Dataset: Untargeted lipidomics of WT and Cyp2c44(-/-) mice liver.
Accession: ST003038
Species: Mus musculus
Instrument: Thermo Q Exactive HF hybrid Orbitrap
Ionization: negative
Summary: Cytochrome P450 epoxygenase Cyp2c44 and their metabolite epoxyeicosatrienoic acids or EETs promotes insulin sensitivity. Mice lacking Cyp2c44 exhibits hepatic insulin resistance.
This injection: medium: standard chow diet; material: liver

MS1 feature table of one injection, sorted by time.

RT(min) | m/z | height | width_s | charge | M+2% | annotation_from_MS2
8.20 | 857.519 | 1.3e8 | 5 | 1 | 15 |
8.20 | 824.546 | 6.5e7 | 6 | 1 | - |
8.20 | 883.534 | 5.4e7 | 6 | 1 | 17 | PI 38:5, C47H81O13P [M-H]-
8.21 | 736.493 | 1.7e7 | 4 | 1 | 12 | PE 36:5, C41H72NO8P [M-H]-
8.21 | 768.518 | 1.6e6 | 4 | - | - |
8.23 | 826.561 | 8.3e7 | 4 | 1 | 14 |
8.23 | 769.501 | 1.7e6 | 4 | 1 | - |
8.25 | 782.499 | 8.2e6 | 5 | 1 | 13 | PS 36:4, C42H74NO10P [M-H]-
8.25 | 838.561 | 5.6e6 | 5 | 1 | 20 | PC 37:5, C45H80NO8P [M+HCOO]-
8.25 | 808.514 | 4.6e6 | 5 | 1 | 13 | PS 38:5, C44H76NO10P [M-H]-
8.25 | 748.493 | 3.0e6 | 5 | 1 | 12 | PE 37:6, C42H72NO8P [M-H]-
8.25 | 607.567 | 1.8e6 | 5 | 1 | 13 |
8.25 | 774.507 | 1.7e6 | 5 | 1 | 19 | PE 39:7, C44H74NO8P [M-H]-
8.27 | 876.576 | 2.6e7 | 8 | 1 | - | PC 40:7, C48H82NO8P [M+HCOO]-
8.29 | 833.520 | 3.4e6 | 8 | 1 | 14 |
8.33 | 850.562 | 1.4e8 | 7 | 1 | - | PC 38:6, C46H80NO8P [M+HCOO]-
8.33 | 736.493 | 1.1e7 | 5 | 1 | - |
8.33 | 745.504 | 2.8e6 | 6 | 1 | 14 | PG 34:2, C40H75O10P [M-H]-
8.35 | 738.508 | 1.2e7 | 4 | 1 | 12 | PE 36:4, C41H74NO8P [M-H]-
8.35 | 790.540 | 5.2e6 | 4 | 1 | 12 |
8.35 | 788.548 | 4.7e6 | 3 | - | - |
8.35 | 814.562 | 4.6e6 | 4 | 1 | 36 | PC 35:3, C43H80NO8P [M+HCOO]-
8.35 | 878.585 | 4.4e6 | 10 | 1 | 15 |
8.35 | 844.551 | 4.3e6 | 4 | 1 | 16 |
8.35 | 808.515 | 3.5e6 | 3 | 1 | 15 | PS 38:5, C44H76NO10P [M-H]-
8.35 | 712.493 | 2.7e6 | 6 | 1 | 11 | PE 34:3, C39H72NO8P [M-H]-
8.35 | 733.551 | 2.2e6 | 4 | 1 | 11 | SM 33:1;O2, C38H77N2O6P [M+HCOO]-
8.35 | 771.519 | 1.7e6 | 6 | 1 | - |
8.35 | 902.592 | 1.6e6 | 4 | 1 | 16 | PC 42:8, C50H84NO8P [M+HCOO]-
8.37 | 859.534 | 7.3e6 | 4 | 1 | 15 |
8.37 | 864.576 | 4.5e6 | 8 | 1 | 18 | PC 39:6, C47H82NO8P [M+HCOO]-
8.37 | 885.547 | 2.4e6 | 3 | 1 | 14 |
8.40 | 826.562 | 1.2e8 | 6 | 1 | - |
8.42 | 1544.071 | 3.4e6 | 5 | 1 | 72 |
8.42 | 871.534 | 1.9e6 | 5 | 1 | 16 | PI 37:4, C46H81O13P [M-H]-
8.42 | 1570.086 | 1.5e6 | 5 | 1 | 57 |
8.45 | 762.509 | 7.6e7 | 9 | 1 | - |
8.45 | 788.525 | 2.7e7 | 8 | 1 | - | PE 40:7, C45H76NO8P [M-H]-
8.45 | 776.546 | 1.0e7 | 4 | 1 | 12 |
8.45 | 909.550 | 7.9e6 | 4 | 1 | - | PI 40:6, C49H83O13P [M-H]-
8.45 | 834.566 | 1.7e6 | 4 | 1 | - |
8.45 | 820.550 | 1.7e6 | 5 | 1 | - | C46H79NO9P-
8.45 | 1526.024 | 1.7e6 | 4 | 1 | - |
8.47 | 1520.071 | 4.3e6 | 7 | 1 | 46 |
8.49 | 802.561 | 9.0e7 | 7 | 1 | 13 | PC 34:2, C42H80NO8P [M+HCOO]-
8.49 | 747.567 | 4.2e6 | 6 | 1 | 11 |
8.49 | 1560.123 | 4.0e6 | 6 | 1 | 49 |
8.50 | 834.529 | 1.2e7 | 5 | 1 | - | PS 40:6, C46H78NO10P [M-H]-
8.54 | 885.550 | 1.1e8 | 6 | 1 | - |
8.54 | 852.577 | 2.9e6 | 5 | 1 | - | PC 38:5, C46H82NO8P [M+HCOO]-
8.56 | 764.523 | 4.0e7 | 9 | 1 | - | PE 38:5, C43H76NO8P [M-H]-
8.56 | 828.577 | 2.3e7 | 5 | 1 | 15 |
8.56 | 840.576 | 2.6e6 | 6 | 1 | - |
8.56 | 1504.037 | 1.5e6 | 5 | 1 | - |
8.58 | 738.509 | 4.4e7 | 5 | 1 | - |
8.58 | 836.542 | 3.1e6 | 10 | 1 | 11 | PS 40:5, C46H80NO10P [M-H]-
8.58 | 797.605 | 1.8e6 | 3 | 1 | - |
8.60 | 878.593 | 4.8e7 | 5 | 1 | - | C48H84NO8P [M+HCOO]-
8.60 | 810.530 | 3.6e7 | 6 | 1 | 15 |
8.60 | 861.551 | 3.0e7 | 4 | 1 | 15 | PI 36:2, C45H83O13P [M-H]-
8.60 | 746.513 | 3.0e7 | 4 | 1 | - |
8.60 | 773.534 | 1.1e7 | 6 | 1 | 11 |
8.60 | 772.529 | 7.6e6 | 4 | - | - |
8.60 | 776.523 | 7.6e6 | 4 | 1 | 15 | PE 39:6, C44H76NO8P [M-H]-
8.62 | 714.508 | 1.0e8 | 5 | 1 | 11 |
8.62 | 740.524 | 5.0e7 | 5 | 1 | 12 |
8.62 | 911.565 | 5.7e6 | 4 | 1 | 18 | PI 40:5, C49H85O13P [M-H]-
8.62 | 848.545 | 3.9e6 | 4 | 1 | 19 | PS 41:6, C47H80NO10P [M-H]-
8.62 | 799.550 | 2.4e6 | 4 | 1 | 25 | PG 38:3, C44H81O10P [M-H]-
8.62 | 1548.102 | 2.0e6 | 4 | 1 | - |
8.63 | 887.566 | 1.3e8 | 4 | 1 | 16 |
8.63 | 786.530 | 2.2e7 | 4 | 1 | - | PS 36:2, C42H78NO10P [M-H]-
8.63 | 899.565 | 1.3e7 | 4 | 1 | 16 | PI 39:4, C48H85O13P [M-H]-
8.63 | 818.577 | 2.3e6 | 3 | 1 | 7 |
8.63 | 1430.025 | 1.6e6 | 3 | - | - | C78H147N2O16P2-
8.65 | 880.603 | 1.5e7 | 8 | 1 | 15 |
8.65 | 766.535 | 1.1e7 | 9 | 1 | 11 |
8.65 | 568.494 | 2.3e6 | 4 | 1 | - | C34H66NO5-
8.65 | 842.593 | 2.2e6 | 4 | 1 | 12 | PC 37:3, C45H84NO8P [M+HCOO]-
8.67 | 854.593 | 9.5e7 | 5 | 1 | 16 | PC 38:4, C46H84NO8P [M+HCOO]-
8.67 | 748.527 | 6.6e6 | 8 | 1 | - | C43H76NO7P [M-H]-
8.67 | 752.524 | 3.3e6 | 6 | 1 | 12 | PE 37:4, C42H76NO8P [M-H]-
8.69 | 722.514 | 8.0e6 | 5 | 1 | - | C41H73NO7P-
8.69 | 816.555 | 2.9e6 | 4 | 1 | - | PE 42:7, C47H80NO8P [M-H]-
8.71 | 804.577 | 8.1e7 | 5 | 1 | 13 |
8.71 | 778.562 | 1.3e7 | 6 | 1 | 13 |
8.71 | 1564.154 | 3.6e6 | 4 | 1 | 48 |
8.73 | 1550.118 | 2.8e6 | 5 | 1 | - |
8.75 | 790.541 | 6.7e7 | 6 | 1 | 19 |
8.75 | 1576.133 | 2.8e6 | 5 | 1 | 57 |
8.77 | 830.593 | 7.2e7 | 5 | 1 | 15 | PC 36:2, C44H84NO8P [M+HCOO]-
8.77 | 913.582 | 2.0e6 | 6 | 1 | - | PI 40:4, C49H87O13P [M-H]-
8.79 | 582.510 | 2.3e7 | 5 | 1 | 9 |
8.79 | 775.597 | 6.4e6 | 5 | 1 | - | SM 36:1;O2, C41H83N2O6P [M+HCOO]-
8.79 | 1552.130 | 3.6e6 | 7 | 1 | 52 |
8.81 | 766.540 | 1.4e8 | 6 | 1 | - |
8.81 | 856.608 | 1.5e7 | 6 | 1 | - | PC 38:3, C46H86NO8P [M+HCOO]-
8.81 | 1534.087 | 6.9e6 | 4 | 1 | 52 |
8.83 | 788.545 | 1.2e7 | 6 | 1 | - |
8.83 | 889.582 | 1.7e6 | 5 | 1 | - | PI 38:2, C47H87O13P [M-H]-
8.83 | 868.608 | 1.5e6 | 6 | 1 | - | PC 39:4, C47H86NO8P [M+HCOO]-
8.84 | 716.524 | 1.8e7 | 6 | 1 | 11 |
8.84 | 774.544 | 1.4e7 | 5 | 1 | - |
8.84 | 1185.736 | 4.8e6 | 5 | 1 | 30 |
8.84 | 1510.087 | 4.7e6 | 5 | 1 | 50 |
8.84 | 818.593 | 4.1e6 | 5 | 1 | 16 |
8.84 | 906.624 | 1.9e6 | 5 | 1 | - | PC 42:6, C50H88NO8P [M+HCOO]-
8.87 | 742.541 | 1.0e8 | 5 | 1 | 12 |
8.87 | 1486.086 | 3.3e6 | 5 | 1 | 39 |
8.88 | 768.555 | 5.3e7 | 6 | 1 | - | PE 38:3, C43H80NO8P [M-H]-
8.88 | 776.560 | 1.5e7 | 6 | 1 | - |
8.88 | 780.555 | 1.5e7 | 5 | 1 | - |
8.88 | 844.609 | 7.2e6 | 6 | 1 | 15 | PC 37:2, C45H86NO8P [M+HCOO]-
8.88 | 790.598 | 5.3e6 | 5 | 1 | - |
8.88 | 764.583 | 5.0e6 | 5 | 1 | - |
8.88 | 584.526 | 4.8e6 | 5 | 1 | 9 |
8.88 | 633.619 | 2.7e6 | 5 | 1 | 12 |
8.90 | 750.545 | 5.4e7 | 4 | 1 | 25 |
8.90 | 818.571 | 1.8e7 | 5 | 1 | - | PE 42:6, C47H82NO8P [M-H]-
8.90 | 882.624 | 8.9e6 | 4 | 1 | - | PC 40:4, C48H88NO8P [M+HCOO]-
8.90 | 730.540 | 3.8e6 | 6 | 1 | 12 | PE 35:1, C40H78NO8P [M-H]-
8.90 | 789.613 | 3.1e6 | 4 | - | - | SM 37:1;O2, C42H85N2O6P [M+HCOO]-
8.90 | 870.624 | 1.6e6 | 4 | 1 | - | PC 39:3, C47H88NO8P [M+HCOO]-
8.92 | 596.526 | 2.4e6 | 5 | 1 | - | C36H70NO5-
8.94 | 832.608 | 8.1e7 | 4 | 1 | 14 |
8.94 | 700.529 | 2.4e7 | 4 | 1 | 17 | C39H76NO7P [M-H]-
8.94 | 756.556 | 9.3e6 | 4 | 1 | 13 | PE 37:2, C42H80NO8P [M-H]-
8.96 | 726.545 | 2.2e7 | 4 | 1 | 27 | C41H78NO7P [M-H]-
8.96 | 806.593 | 1.8e7 | 6 | 1 | 13 |
8.96 | 663.521 | 6.4e6 | 4 | 1 | 9 |
8.96 | 820.585 | 5.0e6 | 7 | 1 | 16 |
8.96 | 637.505 | 3.6e6 | 5 | 1 | - |
8.96 | 674.513 | 1.9e6 | 4 | 1 | - | C37H74NO7P [M-H]-
8.96 | 764.560 | 1.8e6 | 4 | 1 | - |
8.96 | 812.582 | 1.6e6 | 4 | 1 | 17 |
8.98 | 794.572 | 3.6e7 | 7 | 1 | 18 | PE 40:4, C45H82NO8P [M-H]-
8.98 | 855.661 | 2.2e7 | 6 | 1 | 16 | SM 42:3;O2, C47H91N2O6P [M+HCOO]-
8.98 | 858.624 | 1.8e7 | 7 | 1 | 16 | PC 38:2, C46H88NO8P [M+HCOO]-
8.98 | 816.577 | 4.5e6 | 6 | 1 | - | PS 38:1, C44H84NO10P [M-H]-
8.98 | 828.593 | 4.1e6 | 3 | 1 | - |
8.98 | 842.592 | 3.2e6 | 4 | 1 | - | PS 40:2, C46H86NO10P [M-H]-
8.98 | 782.567 | 2.4e6 | 10 | 1 | - |
8.99 | 829.645 | 2.6e7 | 6 | 1 | 15 | SM 40:2;O2, C45H89N2O6P [M+HCOO]-
8.99 | 1187.752 | 3.5e6 | 4 | 1 | 27 |
9.01 | 744.556 | 6.4e7 | 4 | 1 | 12 |
9.01 | 803.629 | 4.4e7 | 4 | 1 | 13 | SM 38:1;O2, C43H87N2O6P [M+HCOO]-
9.01 | 802.577 | 1.2e7 | 6 | 1 | - |
9.01 | 662.573 | 6.9e6 | 6 | 1 | 11 | C41H76NO5-
9.01 | 884.640 | 2.6e6 | 7 | 1 | 18 | PC 40:3, C48H90NO8P [M+HCOO]-
9.03 | 770.572 | 2.5e7 | 7 | 1 | 13 | PE 38:2, C43H82NO8P [M-H]-
9.03 | 688.589 | 4.7e6 | 6 | 1 | 12 |
9.03 | 718.540 | 4.5e6 | 6 | 1 | 12 | PE 34:0, C39H78NO8P [M-H]-
9.03 | 890.640 | 1.6e6 | 5 | 1 | 57 | C48H92NO11S-
9.05 | 610.542 | 5.8e7 | 5 | 1 | 9 | C37H72NO5-
9.05 | 636.557 | 1.1e7 | 5 | 1 | - | C39H74NO5-
9.05 | 804.592 | 1.0e7 | 6 | 1 | - |
9.05 | 846.624 | 4.9e6 | 6 | 1 | 15 | PC 37:1, C45H88NO8P [M+HCOO]-
9.05 | 875.687 | 4.4e6 | 5 | 1 | - |
9.05 | 800.627 | 1.7e6 | 5 | 1 | - |
9.07 | 843.661 | 4.0e7 | 6 | 1 | 15 | SM 41:2;O2, C46H91N2O6P [M+HCOO]-
9.07 | 888.679 | 6.1e6 | 6 | 1 | 18 | C49H94NO12-
9.07 | 868.646 | 2.0e6 | 6 | 1 | - |
9.07 | 797.590 | 2.0e6 | 10 | - | - |
9.07 | 822.603 | 1.9e6 | 6 | 1 | - |
9.09 | 778.577 | 1.4e7 | 8 | 1 | - | C45H82NO7P [M-H]-
9.09 | 705.677 | 4.5e6 | 5 | 1 | 13 | C46H89O4-
9.09 | 849.671 | 3.5e6 | 5 | 1 | - |
9.09 | 792.615 | 3.2e6 | 5 | - | - |
9.11 | 817.646 | 4.0e7 | 4 | 1 | 14 | SM 39:1;O2, C44H89N2O6P [M+HCOO]-
9.11 | 675.666 | 1.1e7 | 4 | 1 | 15 |
9.11 | 862.664 | 9.1e6 | 4 | 1 | 16 | C47H92NO12-
9.11 | 1024.739 | 3.3e6 | 4 | 1 | - | C61H103NO9P-
9.11 | 758.572 | 3.1e6 | 5 | 1 | 11 | PE 37:1, C42H82NO8P [M-H]-
9.13 | 612.557 | 4.7e7 | 4 | 1 | 9 |
9.13 | 860.640 | 1.2e7 | 4 | 1 | - | PC 38:1, C46H90NO8P [M+HCOO]-
9.13 | 780.592 | 1.2e7 | 5 | 1 | 16 |
9.13 | 650.573 | 1.1e7 | 4 | 1 | 10 | C40H76NO5-
9.13 | 676.589 | 8.1e6 | 4 | 1 | 12 | C42H78NO5-
9.13 | 689.537 | 6.4e6 | 3 | 1 | 16 |
9.13 | 846.669 | 4.2e6 | 4 | 1 | - |
9.13 | 656.584 | 3.5e6 | 4 | 1 | - | C39H78NO6-
9.13 | 719.693 | 2.7e6 | 4 | 1 | - | C47H91O4-
9.13 | 886.656 | 2.2e6 | 5 | 1 | - |
9.13 | 682.600 | 1.5e6 | 5 | 1 | - |
9.14 | 728.561 | 2.3e7 | 4 | 1 | 19 | C41H79NO7P-
9.14 | 624.557 | 1.0e7 | 4 | 1 | 9 | C38H74NO5-
9.14 | 665.537 | 1.0e7 | 4 | 1 | 10 |
9.14 | 639.521 | 4.7e6 | 4 | 1 | 10 |
9.14 | 702.545 | 4.0e6 | 4 | 1 | 26 | C39H77NO7P-
9.14 | 834.625 | 2.4e6 | 4 | 1 | 18 |
9.16 | 857.676 | 1.2e8 | 5 | 1 | 16 |
9.16 | 754.577 | 4.3e6 | 5 | 1 | - | C43H82NO7P [M-H]-
9.18 | 798.604 | 3.4e6 | 4 | 1 | 13 |
9.18 | 756.591 | 2.0e6 | 5 | 1 | 17 |
9.20 | 772.587 | 8.5e6 | 5 | 1 | 13 | PE 38:1, C43H84NO8P [M-H]-
9.21 | 831.662 | 1.2e8 | 6 | 1 | 15 |
9.21 | 771.634 | 1.6e6 | 6 | 1 | 12 |
9.23 | 690.604 | 4.2e7 | 4 | 1 | 12 | C43H80NO5-
9.23 | 854.673 | 2.7e6 | 6 | 1 | 17 | C49H92NO10-
9.23 | 1026.754 | 1.9e6 | 6 | 1 | - |
9.23 | 769.624 | 1.7e6 | 6 | 1 | - |
9.23 | 1000.739 | 1.6e6 | 4 | 1 | - |
9.25 | 664.589 | 6.7e7 | 6 | 1 | 11 | C41H78NO5-
9.25 | 638.573 | 4.2e7 | 5 | 1 | - |
9.25 | 828.659 | 8.7e6 | 5 | 1 | 15 |
9.25 | 871.692 | 3.1e6 | 6 | - | - | SM 43:2;O2, C48H95N2O6P [M+HCOO]-
9.27 | 877.703 | 3.5e6 | 5 | 1 | - |
9.27 | 747.725 | 2.7e6 | 5 | 1 | - | C49H95O4-
9.29 | 845.677 | 1.0e8 | 6 | 1 | 15 |
9.29 | 890.695 | 4.5e6 | 4 | 1 | 18 | C49H96NO12-
9.31 | 710.631 | 6.4e6 | 5 | 1 | 12 | C43H84NO6-
9.31 | 717.713 | 5.1e6 | 6 | 1 | 18 |
9.31 | 756.592 | 2.1e6 | 5 | 1 | - |
9.31 | 888.671 | 1.7e6 | 5 | 1 | - |
9.33 | 678.604 | 7.1e7 | 5 | 1 | 12 | C42H80NO5-
9.33 | 640.589 | 3.8e7 | 5 | 1 | 10 | C39H78NO5-
9.33 | 684.614 | 9.5e6 | 5 | 1 | 11 | C41H82NO6-
9.33 | 842.675 | 4.0e6 | 5 | 1 | - | C48H92NO10-
9.33 | 758.606 | 2.4e6 | 3 | 1 | - |
9.33 | 1028.770 | 1.9e6 | 8 | 1 | - |
9.33 | 731.729 | 1.6e6 | 5 | 1 | - |
9.35 | 652.589 | 5.2e7 | 5 | 1 | 11 |
9.35 | 872.639 | 1.9e6 | 5 | 1 | - | PS 42:1, C48H92NO10P [M-H]-
9.35 | 800.619 | 1.7e6 | 6 | 1 | - |
9.35 | 885.708 | 1.6e6 | 5 | 1 | - | SM 44:2;O2, C49H97N2O6P [M+HCOO]-
9.37 | 872.684 | 3.5e6 | 6 | 1 | - | C49H94NO11-
9.39 | 859.692 | 1.2e8 | 6 | 1 | 16 |
9.40 | 692.620 | 3.1e8 | 5 | 1 | 12 | C43H82NO5-
9.40 | 1340.243 | 4.9e6 | 5 | 1 | 45 |
9.40 | 1507.315 | 3.2e6 | 5 | 1 | 54 |
9.40 | 682.593 | 2.8e6 | 5 | 1 | - |
9.40 | 646.610 | 2.1e6 | 5 | 1 | - |
9.40 | 760.609 | 1.9e6 | 5 | 1 | 15 | C44H83NNaO7-
9.42 | 856.690 | 6.7e6 | 5 | 1 | - | C49H94NO10-
9.42 | 1314.227 | 4.2e6 | 5 | 1 | 54 |
9.42 | 698.630 | 3.6e6 | 5 | 1 | 10 | C42H84NO6-
9.42 | 789.771 | 3.0e6 | 6 | 1 | 17 |
9.44 | 666.605 | 2.6e8 | 5 | 1 | 11 |
9.44 | 873.708 | 6.9e6 | 6 | 1 | 19 |
9.44 | 1288.212 | 2.8e6 | 5 | 1 | 45 |
9.44 | 656.577 | 2.1e6 | 5 | 1 | 37 |
9.46 | 1495.967 | 1.1e7 | 5 | 1 | 50 |
9.46 | 1445.951 | 6.1e6 | 6 | 1 | - |
9.46 | 759.761 | 5.7e6 | 5 | 1 | 18 |
9.46 | 696.640 | 1.5e6 | 8 | 1 | - |
9.48 | 712.646 | 5.9e6 | 3 | 1 | 14 | C43H86NO6-
9.48 | 706.636 | 5.1e6 | 5 | 1 | 12 | C44H84NO5-
9.48 | 1471.966 | 4.5e6 | 5 | 1 | - |
9.50 | 680.620 | 1.1e8 | 5 | 1 | 12 |
9.50 | 1395.935 | 2.0e6 | 7 | 1 | 43 |
9.52 | 1421.953 | 1.4e7 | 5 | 1 | 42 |
9.54 | 1447.967 | 5.3e7 | 6 | 1 | - |
9.54 | 723.479 | 2.8e6 | 5 | 2 | - |
9.58 | 1473.981 | 9.8e6 | 5 | 1 | - |
9.58 | 1499.991 | 1.8e6 | 6 | 1 | - |
9.60 | 694.636 | 1.8e8 | 5 | 1 | 12 | C43H84NO5-
9.60 | 801.808 | 4.0e6 | 6 | 1 | 21 |
9.64 | 1449.982 | 4.1e7 | 6 | 1 | 43 |
9.64 | 1423.968 | 7.4e6 | 6 | 1 | - |
9.64 | 724.487 | 2.3e6 | 5 | 2 | - |
9.66 | 1475.993 | 7.8e6 | 8 | 1 | - |
9.66 | 708.651 | 5.5e6 | 6 | 1 | 13 | C44H86NO5-
9.66 | 697.655 | 2.0e6 | 4 | - | - |
9.74 | 1453.001 | 1.5e7 | 5 | 1 | 17 |
9.74 | 1425.984 | 4.7e6 | 5 | 1 | 41 |
9.74 | 1478.007 | 4.3e6 | 10 | 1 | 44 |
9.74 | 843.855 | 1.6e6 | 5 | 1 | 22 |
10.13 | 930.851 | 1.6e6 | 5 | 1 | 26 |
12.21 | 248.961 | 2.6e6 | 8 | 1 | - |
12.21 | 316.949 | 2.5e6 | 8 | 1 | 2 |
12.21 | 384.936 | 1.6e6 | 8 | 1 | - |
